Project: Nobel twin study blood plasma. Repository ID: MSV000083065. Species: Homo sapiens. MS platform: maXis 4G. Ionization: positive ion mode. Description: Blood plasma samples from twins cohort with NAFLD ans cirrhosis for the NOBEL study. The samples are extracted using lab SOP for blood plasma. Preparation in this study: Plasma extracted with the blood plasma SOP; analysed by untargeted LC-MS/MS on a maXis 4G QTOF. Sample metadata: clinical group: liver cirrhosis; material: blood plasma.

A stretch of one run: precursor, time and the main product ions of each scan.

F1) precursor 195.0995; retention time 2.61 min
MZ:109.063, abundance:186
MZ:121.088, abundance:381
MZ:124.077, abundance:466
MZ:126.951, abundance:237
MZ:133.089, abundance:246
MZ:135.042, abundance:830
MZ:138.070, abundance:288
MZ:153.001, abundance:432
MZ:154.966, abundance:271
MZ:166.086, abundance:296
MZ:172.997, abundance:339
MZ:177.123, abundance:390
MZ:179.084, abundance:102
MZ:192.832, abundance:203
MZ:195.101, abundance:999

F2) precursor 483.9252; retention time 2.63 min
MZ:86.095, abundance:999
MZ:87.101, abundance:168
MZ:110.070, abundance:102
MZ:130.065, abundance:117
MZ:132.082, abundance:131
MZ:132.101, abundance:963
MZ:133.104, abundance:103
MZ:159.092, abundance:729
MZ:160.073, abundance:122
MZ:178.065, abundance:125
MZ:239.112, abundance:175
MZ:245.184, abundance:159
MZ:279.158, abundance:142
MZ:305.162, abundance:134
MZ:309.178, abundance:128
MZ:361.175, abundance:125
MZ:395.215, abundance:110
MZ:402.234, abundance:110

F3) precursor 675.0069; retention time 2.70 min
MZ:84.079, abundance:233
MZ:104.056, abundance:105
MZ:122.094, abundance:105
MZ:129.102, abundance:643
MZ:147.002, abundance:100
MZ:175.091, abundance:118
MZ:219.082, abundance:208
MZ:220.061, abundance:100
MZ:346.130, abundance:103
MZ:353.196, abundance:103
MZ:355.157, abundance:140
MZ:359.005, abundance:103
MZ:427.057, abundance:103
MZ:544.211, abundance:215
MZ:562.165, abundance:113
MZ:607.996, abundance:120
MZ:647.342, abundance:130
MZ:675.004, abundance:999

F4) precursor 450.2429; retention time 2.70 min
MZ:86.097, abundance:999
MZ:117.061, abundance:123
MZ:139.007, abundance:144
MZ:152.991, abundance:141
MZ:159.093, abundance:177
MZ:166.158, abundance:144
MZ:170.091, abundance:170
MZ:173.898, abundance:191
MZ:206.091, abundance:209
MZ:277.134, abundance:155
MZ:298.202, abundance:213
MZ:350.111, abundance:173
MZ:352.206, abundance:130
MZ:368.738, abundance:137
MZ:379.261, abundance:191
MZ:381.131, abundance:126
MZ:425.253, abundance:133
MZ:437.955, abundance:159

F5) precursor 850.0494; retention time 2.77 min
MZ:80.945, abundance:70
MZ:245.938, abundance:98
MZ:249.891, abundance:78
MZ:351.983, abundance:73
MZ:359.945, abundance:83
MZ:472.988, abundance:81
MZ:476.922, abundance:72
MZ:538.961, abundance:67
MZ:563.959, abundance:99
MZ:584.015, abundance:67
MZ:675.971, abundance:76
MZ:676.988, abundance:80
MZ:693.994, abundance:96
MZ:773.088, abundance:68
MZ:808.005, abundance:999
MZ:809.012, abundance:192
MZ:814.667, abundance:76
MZ:850.053, abundance:112

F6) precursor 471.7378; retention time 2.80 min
MZ:86.095, abundance:999
MZ:130.066, abundance:130
MZ:131.988, abundance:114
MZ:132.102, abundance:887
MZ:168.092, abundance:93
MZ:169.075, abundance:126
MZ:187.091, abundance:107
MZ:225.101, abundance:145
MZ:245.190, abundance:254
MZ:296.149, abundance:164
MZ:306.118, abundance:130
MZ:390.867, abundance:122
MZ:397.190, abundance:484
MZ:397.683, abundance:261
MZ:398.197, abundance:101
MZ:406.186, abundance:103
MZ:423.517, abundance:116
MZ:430.794, abundance:95

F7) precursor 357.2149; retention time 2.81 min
MZ:81.068, abundance:152
MZ:99.042, abundance:138
MZ:115.037, abundance:133
MZ:123.115, abundance:225
MZ:143.098, abundance:455
MZ:145.009, abundance:101
MZ:145.048, abundance:101
MZ:159.068, abundance:87
MZ:182.904, abundance:99
MZ:202.107, abundance:158
MZ:216.122, abundance:503
MZ:217.126, abundance:188
MZ:245.085, abundance:101
MZ:250.154, abundance:999
MZ:263.169, abundance:90
MZ:306.934, abundance:108
MZ:330.128, abundance:92
MZ:357.214, abundance:847

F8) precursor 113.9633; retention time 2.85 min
MZ:83.974, abundance:108
MZ:90.947, abundance:164
MZ:91.948, abundance:129
MZ:113.961, abundance:999

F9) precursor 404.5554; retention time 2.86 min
MZ:86.096, abundance:999
MZ:87.099, abundance:103
MZ:102.054, abundance:35
MZ:110.069, abundance:83
MZ:130.063, abundance:87
MZ:132.101, abundance:583
MZ:157.108, abundance:42
MZ:159.093, abundance:193
MZ:204.125, abundance:35
MZ:225.175, abundance:63
MZ:242.196, abundance:63
MZ:245.190, abundance:35
MZ:313.829, abundance:50
MZ:317.155, abundance:39
MZ:323.169, abundance:35
MZ:379.246, abundance:35
MZ:380.257, abundance:50
MZ:391.225, abundance:57

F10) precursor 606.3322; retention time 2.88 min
MZ:86.098, abundance:256
MZ:159.092, abundance:162
MZ:343.223, abundance:77
MZ:362.187, abundance:86
MZ:407.255, abundance:164
MZ:411.970, abundance:77
MZ:440.855, abundance:96
MZ:475.230, abundance:118
MZ:475.737, abundance:182
MZ:478.813, abundance:83
MZ:484.236, abundance:121
MZ:526.790, abundance:92
MZ:531.770, abundance:90
MZ:540.772, abundance:75
MZ:541.793, abundance:92
MZ:558.533, abundance:90
MZ:567.360, abundance:118
MZ:606.338, abundance:999

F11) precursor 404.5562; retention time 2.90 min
MZ:86.097, abundance:999
MZ:88.042, abundance:179
MZ:110.073, abundance:122
MZ:132.101, abundance:138
MZ:159.090, abundance:128
MZ:201.038, abundance:149
MZ:275.171, abundance:159
MZ:287.048, abundance:155
MZ:290.003, abundance:162
MZ:294.216, abundance:135
MZ:295.028, abundance:125
MZ:297.155, abundance:142
MZ:306.866, abundance:135
MZ:343.154, abundance:145
MZ:348.897, abundance:162
MZ:379.255, abundance:132
MZ:381.947, abundance:189
MZ:396.207, abundance:138

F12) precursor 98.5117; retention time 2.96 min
MZ:77.998, abundance:223
MZ:87.004, abundance:999
MZ:96.008, abundance:476

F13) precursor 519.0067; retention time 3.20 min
MZ:167.097, abundance:150
MZ:183.045, abundance:187
MZ:272.089, abundance:233
MZ:280.822, abundance:192
MZ:289.123, abundance:201
MZ:303.186, abundance:182
MZ:312.906, abundance:155
MZ:320.941, abundance:150
MZ:326.147, abundance:160
MZ:373.027, abundance:150
MZ:382.980, abundance:150
MZ:390.879, abundance:219
MZ:433.381, abundance:233
MZ:483.046, abundance:192
MZ:498.507, abundance:502
MZ:507.498, abundance:999
MZ:509.734, abundance:196
MZ:509.999, abundance:274

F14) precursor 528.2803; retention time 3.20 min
MZ:86.097, abundance:999
MZ:126.040, abundance:126
MZ:132.103, abundance:774
MZ:234.120, abundance:200
MZ:245.187, abundance:314
MZ:283.159, abundance:197
MZ:294.979, abundance:133
MZ:301.025, abundance:148
MZ:324.145, abundance:151
MZ:328.217, abundance:133
MZ:397.688, abundance:216
MZ:437.236, abundance:170
MZ:453.721, abundance:361
MZ:462.731, abundance:176
MZ:493.103, abundance:136
MZ:498.495, abundance:142
MZ:507.495, abundance:194
MZ:509.270, abundance:136

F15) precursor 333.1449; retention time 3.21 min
MZ:119.058, abundance:164
MZ:134.100, abundance:217
MZ:136.043, abundance:145
MZ:191.083, abundance:670
MZ:192.084, abundance:125
MZ:203.109, abundance:227
MZ:212.107, abundance:141
MZ:214.941, abundance:141
MZ:215.122, abundance:141
MZ:216.100, abundance:141
MZ:227.075, abundance:131
MZ:227.139, abundance:253
MZ:233.008, abundance:161
MZ:255.108, abundance:243
MZ:269.133, abundance:237
MZ:331.208, abundance:999
MZ:331.248, abundance:155
MZ:333.148, abundance:937

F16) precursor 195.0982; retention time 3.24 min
MZ:90.064, abundance:192
MZ:97.098, abundance:244
MZ:119.001, abundance:266
MZ:135.046, abundance:237
MZ:135.119, abundance:244
MZ:137.056, abundance:311
MZ:137.093, abundance:207
MZ:138.064, abundance:451
MZ:139.067, abundance:244
MZ:145.923, abundance:266
MZ:152.034, abundance:251
MZ:154.932, abundance:281
MZ:158.023, abundance:237
MZ:172.958, abundance:170
MZ:172.985, abundance:311
MZ:173.066, abundance:251
MZ:184.076, abundance:296
MZ:195.101, abundance:999

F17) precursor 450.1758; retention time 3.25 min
MZ:113.025, abundance:105
MZ:135.122, abundance:155
MZ:137.094, abundance:102
MZ:147.047, abundance:119
MZ:161.134, abundance:196
MZ:171.048, abundance:124
MZ:189.054, abundance:516
MZ:235.149, abundance:94
MZ:241.935, abundance:119
MZ:244.874, abundance:105
MZ:255.208, abundance:97
MZ:274.144, abundance:632
MZ:275.151, abundance:235
MZ:275.714, abundance:97
MZ:286.910, abundance:110
MZ:339.061, abundance:91
MZ:411.299, abundance:94
MZ:450.180, abundance:999

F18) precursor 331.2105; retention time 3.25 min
MZ:110.972, abundance:101
MZ:156.062, abundance:96
MZ:184.103, abundance:130
MZ:199.124, abundance:120
MZ:210.089, abundance:110
MZ:212.094, abundance:346
MZ:227.118, abundance:135
MZ:238.086, abundance:178
MZ:240.090, abundance:240
MZ:242.106, abundance:168
MZ:255.112, abundance:958
MZ:283.106, abundance:195
MZ:301.117, abundance:999
MZ:302.133, abundance:214
MZ:321.147, abundance:108
MZ:329.156, abundance:103
MZ:329.198, abundance:166
MZ:331.209, abundance:552

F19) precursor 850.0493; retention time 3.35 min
MZ:175.993, abundance:50
MZ:222.131, abundance:68
MZ:236.959, abundance:51
MZ:245.938, abundance:152
MZ:273.017, abundance:62
MZ:299.926, abundance:69
MZ:334.938, abundance:49
MZ:340.026, abundance:48
MZ:344.153, abundance:47
MZ:411.944, abundance:58
MZ:451.963, abundance:45
MZ:466.960, abundance:52
MZ:472.943, abundance:47
MZ:505.047, abundance:66
MZ:584.988, abundance:47
MZ:807.999, abundance:999
MZ:809.003, abundance:143
MZ:850.045, abundance:333

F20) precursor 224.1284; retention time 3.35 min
MZ:85.028, abundance:74
MZ:133.096, abundance:57
MZ:141.955, abundance:70
MZ:145.057, abundance:57
MZ:150.090, abundance:23
MZ:152.111, abundance:108
MZ:163.026, abundance:80
MZ:168.075, abundance:95
MZ:191.001, abundance:59
MZ:194.040, abundance:74
MZ:195.089, abundance:42
MZ:200.965, abundance:93
MZ:202.994, abundance:70
MZ:207.175, abundance:59
MZ:224.130, abundance:999

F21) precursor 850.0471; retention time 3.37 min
MZ:169.895, abundance:63
MZ:187.106, abundance:68
MZ:236.961, abundance:131
MZ:320.933, abundance:65
MZ:368.984, abundance:68
MZ:437.263, abundance:97
MZ:563.975, abundance:157
MZ:621.029, abundance:75
MZ:646.220, abundance:75
MZ:655.984, abundance:106
MZ:675.978, abundance:133
MZ:676.966, abundance:87
MZ:680.924, abundance:70
MZ:725.377, abundance:77
MZ:808.000, abundance:999
MZ:809.001, abundance:255
MZ:810.049, abundance:68
MZ:850.049, abundance:145

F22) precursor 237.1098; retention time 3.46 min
MZ:83.007, abundance:132
MZ:85.069, abundance:166
MZ:92.057, abundance:136
MZ:102.093, abundance:128
MZ:109.100, abundance:151
MZ:131.003, abundance:113
MZ:153.000, abundance:94
MZ:162.131, abundance:113
MZ:173.128, abundance:173
MZ:176.973, abundance:121
MZ:177.086, abundance:173
MZ:177.997, abundance:128
MZ:178.101, abundance:147
MZ:179.111, abundance:117
MZ:194.001, abundance:155
MZ:196.093, abundance:143
MZ:210.932, abundance:124
MZ:237.112, abundance:999

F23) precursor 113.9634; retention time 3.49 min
MZ:87.001, abundance:87
MZ:90.948, abundance:80
MZ:100.943, abundance:131
MZ:101.022, abundance:39
MZ:113.964, abundance:999

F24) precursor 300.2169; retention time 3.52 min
MZ:85.025, abundance:217
MZ:98.986, abundance:99
MZ:126.024, abundance:92
MZ:167.036, abundance:87
MZ:171.068, abundance:142
MZ:191.054, abundance:92
MZ:193.922, abundance:92
MZ:197.072, abundance:94
MZ:224.070, abundance:92
MZ:227.151, abundance:109
MZ:230.096, abundance:97
MZ:241.141, abundance:229
MZ:242.108, abundance:128
MZ:261.100, abundance:94
MZ:283.126, abundance:99
MZ:289.181, abundance:104
MZ:292.128, abundance:101
MZ:300.219, abundance:999

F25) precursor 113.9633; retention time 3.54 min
MZ:112.993, abundance:81
MZ:113.106, abundance:58
MZ:113.964, abundance:999
MZ:114.063, abundance:58
MZ:114.091, abundance:90

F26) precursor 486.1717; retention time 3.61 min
MZ:112.071, abundance:41
MZ:146.953, abundance:49
MZ:253.071, abundance:47
MZ:263.082, abundance:43
MZ:288.165, abundance:93
MZ:294.862, abundance:66
MZ:295.207, abundance:60
MZ:300.713, abundance:66
MZ:310.143, abundance:999
MZ:311.147, abundance:398
MZ:311.208, abundance:47
MZ:312.153, abundance:88
MZ:328.148, abundance:81
MZ:329.153, abundance:65
MZ:360.365, abundance:42
MZ:400.078, abundance:47
MZ:423.710, abundance:44
MZ:486.176, abundance:147

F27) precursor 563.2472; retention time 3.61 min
MZ:177.042, abundance:157
MZ:178.999, abundance:130
MZ:216.921, abundance:138
MZ:312.951, abundance:153
MZ:321.001, abundance:127
MZ:334.986, abundance:138
MZ:339.074, abundance:201
MZ:343.214, abundance:157
MZ:353.198, abundance:175
MZ:362.126, abundance:130
MZ:387.207, abundance:388
MZ:389.239, abundance:130
MZ:396.148, abundance:134
MZ:405.231, abundance:168
MZ:515.134, abundance:142
MZ:518.116, abundance:190
MZ:535.502, abundance:160
MZ:563.250, abundance:999

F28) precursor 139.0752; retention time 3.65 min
MZ:95.048, abundance:61
MZ:99.083, abundance:89
MZ:112.980, abundance:43
MZ:116.968, abundance:76
MZ:120.080, abundance:59
MZ:125.054, abundance:115
MZ:139.075, abundance:999

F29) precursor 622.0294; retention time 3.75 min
MZ:162.961, abundance:33
MZ:186.958, abundance:27
MZ:245.937, abundance:26
MZ:250.909, abundance:31
MZ:254.918, abundance:30
MZ:267.939, abundance:47
MZ:269.936, abundance:46
MZ:287.944, abundance:35
MZ:289.942, abundance:26
MZ:331.950, abundance:35
MZ:351.966, abundance:24
MZ:415.969, abundance:25
MZ:455.994, abundance:34
MZ:475.991, abundance:78
MZ:477.982, abundance:58
MZ:540.005, abundance:154
MZ:558.022, abundance:38
MZ:622.027, abundance:999

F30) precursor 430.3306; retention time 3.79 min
MZ:112.926, abundance:29
MZ:136.110, abundance:26
MZ:229.999, abundance:32
MZ:240.015, abundance:45
MZ:249.111, abundance:30
MZ:271.911, abundance:27
MZ:309.914, abundance:28
MZ:322.021, abundance:41
MZ:323.140, abundance:39
MZ:340.229, abundance:27
MZ:343.241, abundance:27
MZ:357.087, abundance:25
MZ:377.956, abundance:27
MZ:387.165, abundance:29
MZ:391.737, abundance:26
MZ:406.155, abundance:27
MZ:428.314, abundance:51
MZ:430.333, abundance:999

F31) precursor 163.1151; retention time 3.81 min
MZ:84.958, abundance:153
MZ:85.103, abundance:262
MZ:103.006, abundance:299
MZ:117.053, abundance:365
MZ:121.067, abundance:408
MZ:128.056, abundance:408
MZ:139.033, abundance:153
MZ:142.032, abundance:87
MZ:143.026, abundance:299
MZ:145.095, abundance:241
MZ:163.116, abundance:999

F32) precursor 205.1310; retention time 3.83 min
MZ:75.022, abundance:142
MZ:94.042, abundance:153
MZ:143.105, abundance:97
MZ:145.018, abundance:101
MZ:145.102, abundance:212
MZ:163.110, abundance:104
MZ:164.039, abundance:90
MZ:178.119, abundance:662
MZ:193.023, abundance:142
MZ:201.012, abundance:94
MZ:205.133, abundance:999

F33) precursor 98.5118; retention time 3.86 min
MZ:78.025, abundance:90
MZ:78.998, abundance:65
MZ:85.022, abundance:65
MZ:86.002, abundance:53
MZ:87.004, abundance:999
MZ:95.026, abundance:57
MZ:96.009, abundance:170
MZ:96.032, abundance:48

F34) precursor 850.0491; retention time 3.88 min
MZ:177.985, abundance:44
MZ:203.052, abundance:37
MZ:269.113, abundance:43
MZ:309.976, abundance:56
MZ:320.883, abundance:45
MZ:330.006, abundance:41
MZ:339.939, abundance:48
MZ:353.174, abundance:37
MZ:401.987, abundance:44
MZ:523.965, abundance:43
MZ:543.967, abundance:40
MZ:671.959, abundance:55
MZ:712.270, abundance:45
MZ:722.426, abundance:42
MZ:808.000, abundance:999
MZ:809.001, abundance:227
MZ:810.019, abundance:73
MZ:850.039, abundance:130

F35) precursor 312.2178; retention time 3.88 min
MZ:85.029, abundance:526
MZ:109.100, abundance:62
MZ:121.069, abundance:70
MZ:145.018, abundance:66
MZ:157.048, abundance:58
MZ:181.095, abundance:53
MZ:181.124, abundance:88
MZ:184.860, abundance:47
MZ:193.011, abundance:80
MZ:194.983, abundance:68
MZ:201.076, abundance:58
MZ:223.063, abundance:47
MZ:231.148, abundance:62
MZ:254.152, abundance:66
MZ:256.998, abundance:64
MZ:287.091, abundance:66
MZ:293.165, abundance:53
MZ:312.220, abundance:999

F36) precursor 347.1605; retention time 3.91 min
MZ:99.079, abundance:104
MZ:136.073, abundance:79
MZ:148.080, abundance:83
MZ:174.092, abundance:375
MZ:188.067, abundance:74
MZ:188.106, abundance:106
MZ:191.085, abundance:221
MZ:216.105, abundance:296
MZ:226.104, abundance:79
MZ:227.122, abundance:104
MZ:231.113, abundance:186
MZ:233.134, abundance:159
MZ:241.985, abundance:83
MZ:286.969, abundance:71
MZ:287.141, abundance:101
MZ:329.143, abundance:209
MZ:330.158, abundance:144
MZ:347.162, abundance:999

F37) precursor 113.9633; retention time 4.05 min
MZ:79.016, abundance:105
MZ:87.017, abundance:116
MZ:90.947, abundance:308
MZ:95.047, abundance:110
MZ:99.006, abundance:105
MZ:99.026, abundance:30
MZ:113.963, abundance:999

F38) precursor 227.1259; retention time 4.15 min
MZ:84.958, abundance:73
MZ:115.037, abundance:80
MZ:121.105, abundance:148
MZ:123.080, abundance:180
MZ:125.000, abundance:105
MZ:133.100, abundance:85
MZ:136.966, abundance:78
MZ:139.999, abundance:85
MZ:143.999, abundance:90
MZ:156.043, abundance:93
MZ:156.063, abundance:95
MZ:181.950, abundance:93
MZ:183.105, abundance:83
MZ:185.099, abundance:188
MZ:186.928, abundance:80
MZ:186.954, abundance:188
MZ:200.097, abundance:83
MZ:227.125, abundance:999

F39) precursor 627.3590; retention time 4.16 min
MZ:107.088, abundance:97
MZ:133.099, abundance:95
MZ:158.080, abundance:82
MZ:175.154, abundance:75
MZ:201.162, abundance:76
MZ:212.133, abundance:75
MZ:238.141, abundance:62
MZ:239.184, abundance:93
MZ:321.256, abundance:97
MZ:339.262, abundance:202
MZ:414.301, abundance:999
MZ:415.298, abundance:244
MZ:432.307, abundance:428
MZ:433.316, abundance:113
MZ:450.324, abundance:79
MZ:532.206, abundance:60
MZ:608.340, abundance:60
MZ:624.028, abundance:63

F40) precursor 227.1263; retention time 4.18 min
MZ:109.065, abundance:183
MZ:132.966, abundance:147
MZ:133.099, abundance:202
MZ:141.980, abundance:115
MZ:162.010, abundance:165
MZ:164.064, abundance:234
MZ:170.958, abundance:137
MZ:175.027, abundance:151
MZ:177.997, abundance:234
MZ:183.155, abundance:147
MZ:185.084, abundance:252
MZ:185.117, abundance:133
MZ:186.952, abundance:312
MZ:193.122, abundance:197
MZ:197.047, abundance:92
MZ:208.045, abundance:247
MZ:222.179, abundance:110
MZ:227.127, abundance:999

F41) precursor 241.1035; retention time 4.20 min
MZ:92.010, abundance:185
MZ:102.947, abundance:113
MZ:123.078, abundance:316
MZ:137.003, abundance:172
MZ:138.027, abundance:154
MZ:140.962, abundance:163
MZ:141.956, abundance:158
MZ:153.131, abundance:230
MZ:154.024, abundance:118
MZ:156.996, abundance:95
MZ:197.152, abundance:131
MZ:199.011, abundance:158
MZ:199.070, abundance:136
MZ:204.101, abundance:122
MZ:211.065, abundance:136
MZ:228.056, abundance:108
MZ:231.013, abundance:154
MZ:241.106, abundance:999

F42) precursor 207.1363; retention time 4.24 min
MZ:115.109, abundance:168
MZ:123.027, abundance:182
MZ:128.097, abundance:159
MZ:130.096, abundance:145
MZ:131.000, abundance:84
MZ:133.061, abundance:79
MZ:138.045, abundance:191
MZ:149.022, abundance:187
MZ:149.062, abundance:191
MZ:168.024, abundance:196
MZ:168.112, abundance:121
MZ:180.075, abundance:79
MZ:183.023, abundance:182
MZ:207.136, abundance:999

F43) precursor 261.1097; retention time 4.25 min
MZ:94.069, abundance:137
MZ:98.976, abundance:120
MZ:137.132, abundance:116
MZ:145.059, abundance:124
MZ:149.894, abundance:150
MZ:162.060, abundance:159
MZ:179.026, abundance:171
MZ:197.188, abundance:137
MZ:205.021, abundance:180
MZ:206.915, abundance:129
MZ:210.989, abundance:129
MZ:220.941, abundance:133
MZ:221.148, abundance:150
MZ:224.237, abundance:171
MZ:236.053, abundance:219
MZ:236.988, abundance:150
MZ:243.146, abundance:116
MZ:261.110, abundance:999

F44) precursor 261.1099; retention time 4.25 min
MZ:145.062, abundance:91
MZ:153.956, abundance:68
MZ:157.051, abundance:70
MZ:163.069, abundance:65
MZ:166.934, abundance:84
MZ:174.878, abundance:61
MZ:179.002, abundance:80
MZ:194.991, abundance:133
MZ:196.003, abundance:72
MZ:200.984, abundance:101
MZ:202.088, abundance:87
MZ:219.017, abundance:115
MZ:219.052, abundance:70
MZ:223.073, abundance:65
MZ:225.145, abundance:75
MZ:230.135, abundance:157
MZ:242.140, abundance:77
MZ:261.109, abundance:999

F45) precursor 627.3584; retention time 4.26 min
MZ:149.094, abundance:47
MZ:149.133, abundance:72
MZ:158.080, abundance:92
MZ:175.153, abundance:69
MZ:185.132, abundance:113
MZ:201.165, abundance:54
MZ:215.178, abundance:63
MZ:253.191, abundance:51
MZ:270.148, abundance:48
MZ:318.211, abundance:47
MZ:321.267, abundance:49
MZ:339.269, abundance:55
MZ:414.301, abundance:999
MZ:415.308, abundance:192
MZ:416.314, abundance:60
MZ:432.309, abundance:269
MZ:434.321, abundance:85
MZ:450.330, abundance:74

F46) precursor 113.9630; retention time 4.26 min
MZ:96.024, abundance:115
MZ:113.964, abundance:999

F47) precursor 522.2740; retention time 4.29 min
MZ:161.972, abundance:115
MZ:185.954, abundance:107
MZ:211.149, abundance:117
MZ:312.998, abundance:133
MZ:328.227, abundance:999
MZ:329.233, abundance:155
MZ:330.228, abundance:152
MZ:416.487, abundance:117
MZ:433.954, abundance:120
MZ:448.134, abundance:141
MZ:475.106, abundance:149
MZ:486.270, abundance:117
MZ:490.970, abundance:115
MZ:498.488, abundance:210
MZ:498.677, abundance:112
MZ:507.500, abundance:493
MZ:507.959, abundance:128
MZ:508.006, abundance:309

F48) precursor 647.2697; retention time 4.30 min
MZ:91.055, abundance:117
MZ:229.116, abundance:182
MZ:244.115, abundance:111
MZ:277.117, abundance:114
MZ:299.146, abundance:202
MZ:313.117, abundance:164
MZ:331.131, abundance:179
MZ:337.205, abundance:117
MZ:351.187, abundance:117
MZ:380.986, abundance:158
MZ:387.920, abundance:111
MZ:500.221, abundance:126
MZ:518.213, abundance:190
MZ:554.240, abundance:999
MZ:555.247, abundance:378
MZ:556.250, abundance:111
MZ:578.923, abundance:123
MZ:616.238, abundance:120

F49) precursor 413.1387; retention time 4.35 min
MZ:119.084, abundance:91
MZ:123.119, abundance:212
MZ:142.938, abundance:999
MZ:143.085, abundance:121
MZ:144.934, abundance:89
MZ:149.139, abundance:105
MZ:158.082, abundance:152
MZ:160.951, abundance:154
MZ:210.966, abundance:93
MZ:227.027, abundance:114
MZ:238.172, abundance:154
MZ:246.963, abundance:93
MZ:253.198, abundance:126
MZ:254.198, abundance:390
MZ:271.205, abundance:142
MZ:272.221, abundance:96
MZ:369.144, abundance:93
MZ:413.134, abundance:273

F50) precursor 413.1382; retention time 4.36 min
MZ:93.072, abundance:118
MZ:133.100, abundance:110
MZ:142.937, abundance:999
MZ:177.101, abundance:148
MZ:180.056, abundance:108
MZ:203.141, abundance:92
MZ:218.194, abundance:129
MZ:253.206, abundance:127
MZ:263.166, abundance:151
MZ:282.979, abundance:135
MZ:297.175, abundance:97
MZ:322.237, abundance:113
MZ:337.152, abundance:105
MZ:352.161, abundance:140
MZ:354.802, abundance:110
MZ:371.949, abundance:110
MZ:385.190, abundance:127
MZ:395.133, abundance:143

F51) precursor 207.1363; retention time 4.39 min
MZ:80.942, abundance:69
MZ:101.983, abundance:101
MZ:119.076, abundance:107
MZ:143.998, abundance:119
MZ:149.045, abundance:173
MZ:172.015, abundance:143
MZ:200.988, abundance:57
MZ:207.135, abundance:999

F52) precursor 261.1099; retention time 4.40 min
MZ:145.062, abundance:129
MZ:153.111, abundance:46
MZ:155.003, abundance:46
MZ:172.997, abundance:56
MZ:174.876, abundance:34
MZ:185.206, abundance:71
MZ:194.069, abundance:43
MZ:200.860, abundance:32
MZ:203.101, abundance:21
MZ:203.982, abundance:19
MZ:205.135, abundance:44
MZ:211.976, abundance:25
MZ:216.127, abundance:43
MZ:237.966, abundance:54
MZ:253.803, abundance:54
MZ:255.022, abundance:47
MZ:261.112, abundance:999

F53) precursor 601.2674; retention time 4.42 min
MZ:183.091, abundance:86
MZ:211.129, abundance:79
MZ:225.099, abundance:108
MZ:241.136, abundance:118
MZ:251.119, abundance:184
MZ:267.112, abundance:149
MZ:283.109, abundance:175
MZ:285.121, abundance:195
MZ:287.140, abundance:143
MZ:297.121, abundance:246
MZ:298.132, abundance:86
MZ:299.139, abundance:880
MZ:300.142, abundance:96
MZ:301.158, abundance:142
MZ:303.133, abundance:86
MZ:583.261, abundance:200
MZ:584.269, abundance:105
MZ:601.261, abundance:999

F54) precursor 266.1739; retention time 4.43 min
MZ:141.961, abundance:59
MZ:146.993, abundance:88
MZ:149.095, abundance:46
MZ:165.161, abundance:46
MZ:187.943, abundance:105
MZ:188.067, abundance:74
MZ:204.999, abundance:76
MZ:207.028, abundance:65
MZ:219.098, abundance:61
MZ:222.031, abundance:29
MZ:223.038, abundance:65
MZ:226.225, abundance:78
MZ:229.144, abundance:21
MZ:241.085, abundance:63
MZ:258.041, abundance:65
MZ:266.175, abundance:999

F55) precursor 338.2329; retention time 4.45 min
MZ:85.027, abundance:235
MZ:93.071, abundance:129
MZ:123.080, abundance:164
MZ:135.115, abundance:173
MZ:138.993, abundance:75
MZ:157.051, abundance:71
MZ:172.080, abundance:77
MZ:173.957, abundance:82
MZ:177.128, abundance:82
MZ:193.977, abundance:73
MZ:194.906, abundance:106
MZ:197.050, abundance:93
MZ:205.104, abundance:97
MZ:261.026, abundance:97
MZ:277.166, abundance:73
MZ:306.035, abundance:86
MZ:318.909, abundance:93
MZ:338.234, abundance:999

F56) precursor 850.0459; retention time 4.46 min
MZ:129.103, abundance:73
MZ:173.996, abundance:79
MZ:245.934, abundance:65
MZ:248.912, abundance:65
MZ:250.913, abundance:92
MZ:299.927, abundance:87
MZ:319.933, abundance:106
MZ:379.946, abundance:61
MZ:451.948, abundance:63
MZ:516.248, abundance:56
MZ:520.973, abundance:58
MZ:538.174, abundance:63
MZ:675.978, abundance:137
MZ:693.999, abundance:66
MZ:808.002, abundance:999
MZ:809.005, abundance:149
MZ:809.993, abundance:65
MZ:850.049, abundance:232

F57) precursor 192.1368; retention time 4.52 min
MZ:115.034, abundance:161
MZ:119.049, abundance:107
MZ:121.024, abundance:89
MZ:121.100, abundance:183
MZ:145.050, abundance:103
MZ:150.092, abundance:178
MZ:151.112, abundance:107
MZ:167.057, abundance:116
MZ:173.117, abundance:112
MZ:173.951, abundance:107
MZ:192.138, abundance:999

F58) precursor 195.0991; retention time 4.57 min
MZ:80.946, abundance:92
MZ:109.106, abundance:200
MZ:121.095, abundance:81
MZ:132.981, abundance:122
MZ:135.049, abundance:211
MZ:138.064, abundance:129
MZ:152.931, abundance:63
MZ:153.104, abundance:170
MZ:155.034, abundance:137
MZ:177.122, abundance:141
MZ:179.107, abundance:166
MZ:179.137, abundance:104
MZ:195.098, abundance:999

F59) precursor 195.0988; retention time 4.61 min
MZ:84.937, abundance:137
MZ:97.064, abundance:167
MZ:99.989, abundance:141
MZ:107.006, abundance:239
MZ:120.055, abundance:179
MZ:131.972, abundance:175
MZ:135.001, abundance:273
MZ:135.044, abundance:226
MZ:136.046, abundance:137
MZ:144.971, abundance:98
MZ:154.969, abundance:235
MZ:165.117, abundance:141
MZ:170.970, abundance:235
MZ:173.000, abundance:115
MZ:174.999, abundance:145
MZ:176.060, abundance:184
MZ:178.120, abundance:213
MZ:195.099, abundance:999

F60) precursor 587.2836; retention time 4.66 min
MZ:136.077, abundance:148
MZ:211.085, abundance:279
MZ:266.106, abundance:124
MZ:267.109, abundance:226
MZ:285.119, abundance:172
MZ:299.139, abundance:999
MZ:300.142, abundance:180
MZ:320.836, abundance:126
MZ:360.213, abundance:140
MZ:378.151, abundance:258
MZ:404.195, abundance:148
MZ:414.184, abundance:140
MZ:462.205, abundance:379
MZ:463.194, abundance:148
MZ:464.220, abundance:134
MZ:565.153, abundance:129
MZ:585.278, abundance:462
MZ:587.286, abundance:483
